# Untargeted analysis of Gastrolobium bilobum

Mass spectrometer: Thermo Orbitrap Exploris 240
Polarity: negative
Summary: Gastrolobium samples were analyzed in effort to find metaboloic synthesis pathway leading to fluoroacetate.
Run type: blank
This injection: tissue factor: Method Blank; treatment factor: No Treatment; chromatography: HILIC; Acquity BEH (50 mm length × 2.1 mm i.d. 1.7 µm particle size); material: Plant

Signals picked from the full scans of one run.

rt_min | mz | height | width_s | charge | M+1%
2.72 | 203.0736 | 4.0e4 | 1 | - | -
2.72 | 236.8303 | 3.3e4 | 1 | - | -
2.73 | 388.8739 | 2.2e5 | 20 | - | -
2.73 | 310.8577 | 7.5e4 | 5 | - | -
2.73 | 228.9820 | 6.0e4 | 1 | - | -
2.73 | 212.8816 | 5.6e4 | 13 | - | -
2.73 | 161.0456 | 3.7e4 | 3 | - | -
2.73 | 187.9417 | 3.6e4 | 2 | - | -
2.73 | 282.8852 | 3.5e4 | 2 | - | -
2.73 | 147.0188 | 2.9e4 | 2 | - | -
2.73 | 192.9284 | 4.3e4 | 2 | - | -
2.73 | 173.9262 | 4.1e4 | 7 | - | -
2.73 | 192.8905 | 2.9e4 | 1 | - | -
2.73 | 100.9049 | 8.1e4 | 4 | - | -
2.73 | 160.8928 | 4.4e4 | 6 | - | -
2.74 | 182.9988 | 1.8e5 | 2 | - | -
2.74 | 146.0347 | 6.3e4 | 2 | - | -
2.74 | 280.8871 | 4.8e4 | 6 | - | -
2.74 | 180.8619 | 7.2e4 | 9 | - | -
2.74 | 227.0556 | 8.6e4 | 2 | - | -
2.74 | 195.8946 | 4.3e4 | 1 | - | -
2.75 | 203.0737 | 4.0e4 | 2 | - | -
2.75 | 182.9993 | 1.9e5 | 3 | - | -
2.75 | 247.9600 | 5.8e4 | 4 | - | -
2.75 | 275.9060 | 4.2e4 | 3 | - | -
2.75 | 79.0176 | 5.4e4 | 5 | - | -
2.75 | 349.8668 | 3.2e4 | 1 | - | -
2.75 | 482.7890 | 3.0e4 | 2 | - | -
2.75 | 229.0087 | 9.2e4 | 3 | - | -
2.75 | 96.0203 | 3.9e4 | 1 | - | -
2.75 | 192.9331 | 3.9e4 | 1 | - | -
2.75 | 114.9898 | 3.4e4 | 1 | - | -
2.76 | 378.9180 | 2.8e4 | 2 | - | -
2.76 | 324.8342 | 5.2e4 | 4 | - | -
2.76 | 248.9605 | 4.1e4 | 3 | - | -
2.76 | 163.9858 | 3.0e4 | 2 | - | -
2.76 | 183.0057 | 5.8e4 | 3 | - | -
2.76 | 128.9597 | 3.9e4 | 2 | - | -
2.76 | 144.9917 | 3.4e4 | 1 | - | -
2.77 | 227.0605 | 7.0e4 | 2 | - | -
2.77 | 230.7662 | 3.7e4 | 1 | - | -
2.77 | 192.8900 | 3.2e4 | 1 | - | -
2.77 | 282.8849 | 2.9e4 | 1 | - | -
2.77 | 310.8577 | 5.3e4 | 2 | - | -
2.77 | 170.8332 | 3.5e4 | 3 | - | -
2.77 | 110.9339 | 2.9e4 | 1 | - | -
2.77 | 228.9821 | 6.7e4 | 1 | - | -
2.77 | 186.8880 | 3.5e4 | 1 | - | -
2.77 | 102.9021 | 3.4e4 | 4 | - | -
2.77 | 227.0538 | 6.8e4 | 1 | - | -
2.77 | 602.7917 | 3.4e4 | 1 | - | -
2.78 | 182.9988 | 1.8e5 | 3 | - | -
2.78 | 586.8189 | 4.0e4 | 3 | - | -
2.78 | 234.7613 | 5.4e4 | 5 | - | -
2.78 | 155.8742 | 4.0e4 | 3 | - | -
2.78 | 188.8939 | 3.9e4 | 4 | - | -
2.79 | 100.9050 | 7.7e4 | 2 | - | -
2.79 | 207.0510 | 4.9e4 | 3 | - | -
2.79 | 210.9498 | 3.8e4 | 2 | - | -
2.79 | 192.9284 | 3.7e4 | 4 | - | -
2.79 | 215.8687 | 3.0e4 | 1 | - | -
2.79 | 220.9621 | 2.6e4 | 1 | - | -
2.79 | 182.9803 | 1.9e5 | 2 | - | -
2.79 | 190.8424 | 3.1e4 | 2 | - | -
2.79 | 196.8942 | 4.0e4 | 2 | - | -
2.80 | 164.9284 | 4.3e4 | 3 | - | -
2.80 | 232.9520 | 4.4e4 | 2 | - | -
2.80 | 338.8602 | 3.7e4 | 1 | - | -
2.80 | 207.0509 | 4.2e4 | 1 | - | -
2.80 | 328.9186 | 4.0e4 | 2 | - | -
2.80 | 508.8044 | 3.5e4 | 2 | - | -
2.80 | 224.8034 | 4.5e4 | 2 | - | -
2.80 | 275.9061 | 3.4e4 | 1 | - | -
2.81 | 227.0603 | 8.6e4 | 1 | - | -
2.81 | 96.0203 | 5.5e4 | 2 | - | -
2.81 | 118.0159 | 3.5e4 | 1 | - | -
2.81 | 203.0739 | 3.3e4 | 3 | - | -
2.81 | 335.8911 | 6.8e4 | 4 | - | -
2.81 | 136.9837 | 3.3e4 | 1 | - | -
2.81 | 229.0079 | 8.1e4 | 3 | - | -
2.81 | 206.9789 | 4.3e4 | 1 | - | -
2.81 | 257.9137 | 4.0e4 | 2 | - | -
2.81 | 208.9770 | 3.0e4 | 1 | - | -
2.81 | 227.0544 | 8.1e4 | 3 | - | -
2.81 | 440.8885 | 2.9e4 | 1 | - | -
2.82 | 100.9049 | 6.7e4 | 3 | - | -
2.82 | 384.8457 | 4.1e4 | 3 | - | -
2.82 | 232.9322 | 3.6e4 | 1 | - | -
2.82 | 170.8332 | 3.2e4 | 2 | - | -
2.82 | 157.8718 | 2.7e4 | 1 | - | -
2.82 | 310.8576 | 4.2e4 | 3 | - | -
2.82 | 183.0030 | 5.8e4 | 1 | - | -
2.82 | 188.8879 | 4.4e4 | 1 | - | -
2.82 | 159.8938 | 3.7e4 | 3 | - | -
2.83 | 184.9505 | 5.0e4 | 3 | - | -
2.83 | 234.8323 | 4.6e4 | 4 | - | -
2.83 | 318.7984 | 3.4e4 | 1 | - | -
2.83 | 102.9021 | 3.1e4 | 2 | - | -
2.83 | 183.0052 | 3.5e4 | 1 | - | -
2.83 | 184.8896 | 3.5e4 | 1 | - | -
2.83 | 182.9979 | 1.8e5 | 4 | - | -
2.83 | 182.9741 | 5.5e4 | 1 | - | -
2.83 | 180.9683 | 4.4e4 | 4 | - | -
2.83 | 128.9595 | 3.5e4 | 1 | - | -
2.84 | 207.0509 | 5.1e4 | 4 | - | -
2.84 | 192.9331 | 5.0e4 | 1 | - | -
2.84 | 195.8945 | 4.9e4 | 1 | - | -
2.84 | 233.9303 | 3.2e4 | 2 | - | -
2.84 | 466.8165 | 1.7e5 | 25 | - | -
2.84 | 394.8908 | 5.7e4 | 13 | - | -
2.84 | 321.8893 | 4.6e4 | 2 | - | -
2.85 | 229.0088 | 8.6e4 | 2 | - | -
2.85 | 298.8351 | 4.7e4 | 2 | - | -
2.85 | 247.9601 | 4.4e4 | 4 | - | -
2.85 | 275.9060 | 3.6e4 | 1 | - | -
2.85 | 145.9308 | 3.4e4 | 1 | - | -
2.85 | 182.8599 | 3.3e4 | 1 | - | -
2.85 | 160.0376 | 3.2e4 | 2 | - | -
2.85 | 182.9991 | 1.8e5 | 4 | - | -
2.85 | 387.8424 | 5.8e4 | 4 | - | -
2.85 | 324.8346 | 4.7e4 | 2 | - | -
2.85 | 408.8231 | 5.1e4 | 3 | - | -
2.85 | 344.9791 | 4.5e4 | 2 | - | -
2.85 | 192.9283 | 2.8e4 | 1 | - | -
2.85 | 161.0456 | 5.5e4 | 3 | - | -
2.86 | 376.8122 | 4.3e4 | 4 | - | -
2.86 | 150.9828 | 3.9e4 | 2 | - | -
2.86 | 206.9789 | 4.9e4 | 3 | - | -
2.87 | 170.8332 | 5.3e4 | 2 | - | -
2.87 | 232.9319 | 4.9e4 | 5 | - | -
2.87 | 100.9047 | 4.2e4 | 2 | - | -
2.87 | 338.8598 | 3.7e4 | 4 | - | -
2.87 | 188.8878 | 4.4e4 | 2 | - | -
2.87 | 308.8638 | 9.2e4 | 12 | - | -
2.87 | 164.9286 | 4.2e4 | 3 | - | -
2.87 | 229.0132 | 3.8e4 | 1 | - | -
2.87 | 280.8871 | 3.7e4 | 5 | - | -
2.87 | 247.9600 | 3.4e4 | 1 | - | -
2.87 | 147.9388 | 3.3e4 | 1 | - | -
2.88 | 160.8927 | 3.5e4 | 1 | - | -
2.88 | 96.0203 | 4.1e4 | 1 | - | -
2.88 | 318.7982 | 4.6e4 | 2 | - | -
2.89 | 476.7761 | 5.8e4 | 5 | - | -
2.89 | 310.8578 | 3.5e4 | 1 | - | -
2.89 | 100.9050 | 6.8e4 | 2 | - | -
2.89 | 184.8896 | 3.5e4 | 1 | - | -
2.89 | 275.9060 | 4.6e4 | 2 | - | -
2.89 | 156.8947 | 2.9e4 | 1 | - | -
2.89 | 324.8346 | 4.0e4 | 2 | - | -
2.89 | 229.8740 | 4.0e4 | 1 | - | -
2.90 | 227.0569 | 8.4e4 | 3 | - | -
2.90 | 96.9696 | 8.2e4 | 14 | - | -
2.90 | 344.9791 | 5.9e4 | 4 | - | -
2.90 | 80.0016 | 4.8e4 | 2 | - | -
2.90 | 150.9829 | 4.8e4 | 4 | - | -
2.90 | 229.0085 | 9.5e4 | 3 | - | -
2.90 | 307.8560 | 7.1e4 | 12 | - | -
2.90 | 335.8911 | 5.7e4 | 6 | - | -
2.91 | 318.7982 | 5.5e4 | 2 | - | -
2.91 | 203.0737 | 4.6e4 | 2 | - | -
2.91 | 230.9486 | 4.5e4 | 2 | - | -
2.91 | 226.8012 | 3.3e4 | 2 | - | -
2.91 | 307.9370 | 3.3e4 | 1 | - | -
2.91 | 181.9768 | 1.3e5 | 7 | - | -
2.91 | 100.9047 | 8.4e4 | 1 | - | -
2.91 | 207.0510 | 5.1e4 | 2 | - | -
2.91 | 162.8933 | 4.7e4 | 2 | - | -
2.91 | 155.8742 | 5.6e4 | 2 | - | -
2.91 | 87.0087 | 1.6e5 | 20 | - | -
2.91 | 256.9640 | 5.5e4 | 1 | - | -
2.91 | 114.9898 | 3.8e4 | 1 | - | -
2.92 | 190.8883 | 6.8e4 | 5 | - | -
2.92 | 191.9283 | 5.8e4 | 2 | - | -
2.92 | 170.8332 | 4.5e4 | 1 | - | -
2.92 | 353.8489 | 1.2e5 | 9 | - | -
2.92 | 144.9433 | 8.7e4 | 5 | - | -
2.92 | 228.9821 | 7.3e4 | 1 | - | -
2.92 | 207.9311 | 6.8e4 | 18 | - | -
2.92 | 192.9330 | 4.8e4 | 1 | - | -
2.92 | 232.9595 | 3.9e4 | 1 | - | -
2.92 | 195.8946 | 4.7e4 | 5 | - | -
2.92 | 394.8906 | 4.4e4 | 1 | - | -
2.92 | 134.9880 | 4.4e4 | 2 | - | -
2.92 | 187.8887 | 4.1e4 | 2 | - | -
2.92 | 538.7469 | 3.7e4 | 1 | - | -
2.93 | 408.8230 | 5.3e4 | 1 | - | -
2.93 | 146.0347 | 4.6e4 | 2 | - | -
2.93 | 298.9574 | 4.1e4 | 2 | - | -
2.93 | 203.0754 | 3.7e4 | 2 | - | -
2.93 | 208.9770 | 7.0e4 | 6 | - | -
2.93 | 182.9739 | 6.7e4 | 2 | - | -
2.93 | 168.9894 | 5.5e4 | 3 | - | -
2.93 | 184.9504 | 7.7e4 | 7 | - | -
2.93 | 194.9887 | 4.8e4 | 3 | - | -
2.93 | 229.8742 | 4.5e4 | 2 | - | -
2.93 | 164.9285 | 4.5e4 | 2 | - | -
2.93 | 102.9021 | 3.8e4 | 1 | - | -
2.94 | 207.9762 | 1.8e5 | 9 | - | -
2.94 | 289.9367 | 8.5e4 | 7 | - | -
2.94 | 366.9845 | 1.2e5 | 9 | - | -
2.94 | 231.9552 | 8.5e4 | 2 | - | -
2.94 | 258.9514 | 1.5e5 | 9 | - | -
2.94 | 204.0854 | 6.9e4 | 9 | - | -
2.94 | 258.9593 | 6.6e4 | 11 | - | -
2.94 | 280.8871 | 4.3e4 | 1 | - | -
2.94 | 280.9383 | 1.3e5 | 9 | - | -
2.94 | 100.9046 | 7.1e4 | 3 | - | -
2.94 | 252.9966 | 4.5e4 | 1 | - | -
2.95 | 102.9488 | 2.0e5 | 17 | - | -
2.95 | 184.9928 | 1.8e5 | 10 | - | -
2.95 | 210.9497 | 1.1e5 | 8 | - | -
2.95 | 298.8348 | 6.4e4 | 3 | - | -
2.95 | 188.8878 | 5.4e4 | 2 | - | -
2.95 | 192.9331 | 5.3e4 | 1 | - | -
2.95 | 190.8425 | 4.4e4 | 1 | - | -
2.95 | 108.9356 | 5.7e4 | 4 | - | -
2.95 | 338.8601 | 5.4e4 | 1 | - | -
2.95 | 232.9522 | 1.1e5 | 7 | - | -
2.95 | 136.9837 | 6.5e4 | 6 | - | -
2.95 | 324.8349 | 4.8e4 | 3 | - | -
2.96 | 476.7760 | 7.0e4 | 8 | - | -
2.96 | 226.8011 | 6.4e4 | 2 | - | -
2.96 | 96.0203 | 4.7e4 | 1 | - | -
2.96 | 192.9281 | 3.7e4 | 2 | - | -
2.96 | 134.9881 | 4.6e4 | 1 | - | -
2.96 | 215.8685 | 4.4e4 | 2 | - | -
2.96 | 203.0738 | 4.2e4 | 1 | - | -
2.96 | 150.9829 | 3.7e4 | 1 | - | -
2.96 | 280.8872 | 6.1e4 | 2 | - | -
2.96 | 190.9365 | 3.5e4 | 1 | - | -
2.97 | 191.9321 | 1.1e5 | 2 | - | -
2.97 | 128.9750 | 9.2e4 | 4 | - | -
2.97 | 233.9307 | 3.2e4 | 2 | - | -
2.97 | 231.9552 | 8.1e4 | 4 | - | -
2.97 | 100.9051 | 7.6e4 | 2 | - | -
2.97 | 161.8846 | 6.7e4 | 7 | - | -
2.97 | 384.8458 | 3.6e4 | 1 | - | -
2.97 | 82.9719 | 3.4e4 | 1 | - | -
2.97 | 153.9000 | 1.3e5 | 10 | - | -
2.97 | 180.9787 | 5.2e4 | 2 | - | -
2.97 | 146.0347 | 5.1e4 | 2 | - | -
2.97 | 196.8942 | 4.9e4 | 2 | - | -
2.97 | 184.8898 | 2.9e4 | 1 | - | -
2.98 | 232.7638 | 1.0e5 | 5 | - | -
2.98 | 482.7890 | 8.9e4 | 8 | - | -
2.98 | 164.9285 | 5.7e4 | 7 | - | -
2.98 | 212.8818 | 8.3e4 | 6 | - | -
2.98 | 230.9486 | 5.7e4 | 5 | - | -
2.98 | 257.9551 | 1.1e5 | 7 | - | -
2.98 | 337.8610 | 1.1e5 | 5 | - | -
2.98 | 234.7614 | 6.4e4 | 18 | - | -
2.98 | 187.9417 | 5.7e4 | 4 | - | -
2.98 | 275.9061 | 5.7e4 | 6 | - | -
2.98 | 252.9962 | 4.8e4 | 1 | - | -
2.98 | 226.8012 | 6.7e4 | 2 | - | -
2.98 | 178.8652 | 5.4e4 | 5 | - | -
2.98 | 190.8884 | 5.3e4 | 3 | - | -
2.99 | 316.8012 | 8.1e4 | 6 | - | -
2.99 | 216.8771 | 5.0e4 | 2 | - | -
2.99 | 178.9574 | 4.7e4 | 1 | - | -
2.99 | 90.0277 | 4.1e4 | 2 | - | -
2.99 | 166.9937 | 1.7e5 | 30 | - | -
2.99 | 230.9984 | 1.5e5 | 35 | - | -
2.99 | 338.8595 | 4.9e4 | 9 | - | -
2.99 | 203.0751 | 4.4e4 | 1 | - | -
2.99 | 248.8871 | 8.4e4 | 7 | - | -
2.99 | 133.9952 | 3.8e4 | 1 | - | -
3.00 | 180.9683 | 6.4e4 | 2 | - | -
3.00 | 207.0510 | 6.1e4 | 4 | - | -
3.00 | 80.0016 | 5.6e4 | 2 | - | -
3.00 | 57.2489 | 4.0e4 | 4 | - | -
3.00 | 210.8841 | 9.8e4 | 12 | - | -
3.00 | 182.9803 | 1.9e5 | 10 | - | -
3.01 | 182.9990 | 2.1e5 | 1 | - | -
3.01 | 114.9899 | 5.3e4 | 3 | - | -
3.01 | 108.9356 | 5.3e4 | 9 | - | -
3.01 | 218.9652 | 1.2e5 | 14 | - | -
3.01 | 163.0248 | 9.3e4 | 5 | - | -
3.01 | 187.9417 | 6.5e4 | 2 | - | -
3.01 | 146.0348 | 7.8e4 | 2 | - | -
3.01 | 229.0080 | 1.1e5 | 3 | - | -
3.01 | 227.0598 | 9.9e4 | 7 | - | -
3.01 | 158.9786 | 8.2e4 | 2 | - | -
3.01 | 206.9791 | 5.4e4 | 2 | - | -
3.01 | 175.9596 | 3.9e4 | 1 | - | -
3.02 | 404.8462 | 1.3e5 | 11 | - | -
3.02 | 138.8601 | 9.7e4 | 9 | - | -
3.02 | 178.8651 | 4.8e4 | 2 | - | -
3.02 | 195.8946 | 4.6e4 | 4 | - | -
3.02 | 194.9890 | 4.3e4 | 2 | - | -
3.02 | 93.0206 | 1.6e5 | 2 | - | -
3.02 | 68.0016 | 1.5e5 | 2 | - | -
3.02 | 168.8364 | 4.2e4 | 1 | - | -
3.02 | 135.0425 | 3.3e4 | 1 | - | -
3.02 | 159.8868 | 1.0e5 | 3 | - | -
3.02 | 227.0546 | 9.3e4 | 5 | - | -
3.02 | 155.8971 | 4.7e4 | 2 | - | -
3.03 | 304.9140 | 6.8e4 | 1 | - | -
3.03 | 232.9320 | 6.0e4 | 7 | - | -
3.03 | 144.8944 | 3.9e4 | 2 | - | -
3.03 | 203.0740 | 3.9e4 | 1 | - | -
3.03 | 173.9261 | 3.6e4 | 1 | - | -
3.03 | 182.9991 | 2.0e5 | 1 | - | -
3.03 | 340.8358 | 1.0e5 | 9 | - | -
3.03 | 230.7664 | 4.9e4 | 1 | - | -
3.03 | 254.9393 | 3.9e4 | 1 | - | -
3.04 | 87.0087 | 1.9e5 | 24 | - | -
3.04 | 189.8581 | 2.0e5 | 15 | - | -
3.04 | 335.8911 | 4.6e4 | 3 | - | -
3.04 | 194.9887 | 5.7e4 | 2 | - | -
3.05 | 128.8781 | 8.9e4 | 7 | - | -
3.05 | 228.9821 | 8.7e4 | 2 | - | -
3.05 | 129.9758 | 1.2e5 | 2 | - | -
3.05 | 178.9043 | 4.1e4 | 5 | - | -
3.05 | 349.8673 | 4.6e4 | 3 | - | -
3.05 | 168.8364 | 3.8e4 | 2 | - | -
3.05 | 114.9899 | 3.7e4 | 2 | - | -
3.05 | 84.9908 | 2.9e4 | 1 | - | -
3.05 | 229.8741 | 4.3e4 | 1 | - | -
3.05 | 90.0277 | 3.2e4 | 1 | - | -
3.06 | 408.8231 | 8.9e4 | 15 | - | -
3.06 | 174.8649 | 6.7e4 | 15 | - | -
3.06 | 214.8799 | 1.1e5 | 11 | - | -
3.06 | 182.9711 | 3.9e4 | 1 | - | -
3.06 | 178.9574 | 5.5e4 | 4 | - | -
3.07 | 376.8125 | 7.8e4 | 2 | - | -
3.07 | 264.8819 | 5.0e4 | 5 | - | -
3.07 | 540.8211 | 7.8e4 | 12 | - | -
3.07 | 178.8650 | 3.9e4 | 1 | - | -
3.07 | 57.2489 | 3.6e4 | 2 | - | -
3.07 | 144.8944 | 3.5e4 | 1 | - | -
3.07 | 128.9595 | 3.5e4 | 1 | - | -
3.07 | 80.0017 | 3.2e4 | 1 | - | -
3.08 | 203.0738 | 3.7e4 | 2 | - | -
3.08 | 182.9981 | 1.9e5 | 4 | - | -
3.08 | 472.8336 | 1.4e5 | 16 | - | -
3.08 | 273.0204 | 5.4e4 | 6 | - | -
3.08 | 192.9284 | 5.0e4 | 1 | - | -
3.08 | 191.8551 | 4.4e4 | 3 | - | -
3.09 | 230.7664 | 5.4e4 | 7 | - | -
3.09 | 96.0203 | 4.9e4 | 2 | - | -
3.09 | 191.9323 | 4.3e4 | 2 | - | -
3.09 | 337.8609 | 3.7e4 | 1 | - | -
3.09 | 182.9735 | 7.0e4 | 2 | - | -
3.09 | 275.8797 | 5.9e4 | 11 | - | -
3.09 | 265.8510 | 3.4e4 | 1 | - | -
3.09 | 229.0086 | 1.1e5 | 6 | - | -
3.09 | 190.8885 | 4.5e4 | 2 | - | -
3.10 | 378.9186 | 5.2e4 | 1 | - | -
3.10 | 384.8620 | 4.1e4 | 1 | - | -
3.10 | 332.8690 | 3.4e4 | 1 | - | -
3.10 | 172.8304 | 2.9e4 | 2 | - | -
3.10 | 162.9780 | 3.8e4 | 3 | - | -
3.10 | 349.8671 | 3.5e4 | 1 | - | -
3.10 | 462.8049 | 3.0e4 | 1 | - | -
3.10 | 182.9989 | 1.9e5 | 5 | - | -
3.10 | 207.0510 | 5.3e4 | 8 | - | -
3.10 | 163.9858 | 6.3e4 | 1 | - | -
3.10 | 82.0285 | 3.0e4 | 1 | - | -
3.11 | 244.9854 | 9.5e4 | 13 | - | -
3.11 | 256.9204 | 4.1e4 | 1 | - | -
3.11 | 191.9322 | 4.8e4 | 1 | - | -
3.11 | 100.9050 | 4.0e4 | 3 | - | -
3.11 | 224.8034 | 1.2e5 | 6 | - | -
3.11 | 226.8012 | 7.2e4 | 7 | - | -
3.12 | 456.8613 | 7.7e4 | 15 | - | -
3.12 | 101.9809 | 6.1e4 | 26 | - | -
3.12 | 328.9046 | 2.7e4 | 1 | - | -
3.12 | 182.9803 | 1.8e5 | 5 | - | -
3.12 | 135.0425 | 4.3e4 | 2 | - | -
3.13 | 190.8884 | 4.2e4 | 2 | - | -
3.13 | 239.9031 | 4.2e4 | 1 | - | -
3.13 | 82.9719 | 4.4e4 | 5 | - | -
3.13 | 387.8425 | 3.9e4 | 2 | - | -
3.13 | 183.9871 | 3.3e4 | 2 | - | -
3.13 | 191.8551 | 4.5e4 | 4 | - | -
3.13 | 160.0377 | 4.2e4 | 2 | - | -
3.14 | 210.9836 | 1.4e5 | 29 | - | -
3.14 | 462.8049 | 3.4e4 | 1 | - | -
3.14 | 161.0455 | 5.7e4 | 3 | - | -
3.14 | 146.9234 | 4.8e4 | 1 | - | -
3.14 | 203.0739 | 3.2e4 | 4 | - | -
3.15 | 183.0028 | 8.2e4 | 2 | - | -
3.15 | 108.9356 | 3.0e4 | 1 | - | -
3.15 | 330.8071 | 3.5e4 | 1 | - | -
3.15 | 163.9858 | 4.6e4 | 5 | - | -
3.15 | 112.9993 | 3.8e4 | 6 | - | -
3.16 | 229.0090 | 9.3e4 | 10 | - | -
3.16 | 524.8489 | 3.7e4 | 4 | - | -
3.16 | 113.9889 | 1.6e5 | 24 | - | -
3.16 | 238.8702 | 3.3e4 | 1 | - | -
3.16 | 135.0425 | 4.6e4 | 2 | - | -
3.16 | 114.9899 | 4.4e4 | 1 | - | -
3.16 | 466.8163 | 4.2e4 | 1 | - | -
3.16 | 144.9434 | 3.5e4 | 2 | - | -
3.16 | 362.8748 | 3.3e4 | 2 | - | -
3.17 | 349.8672 | 4.3e4 | 1 | - | -
3.17 | 142.8968 | 4.1e4 | 1 | - | -
3.17 | 164.9570 | 5.8e4 | 5 | - | -
3.17 | 80.0016 | 5.2e4 | 1 | - | -
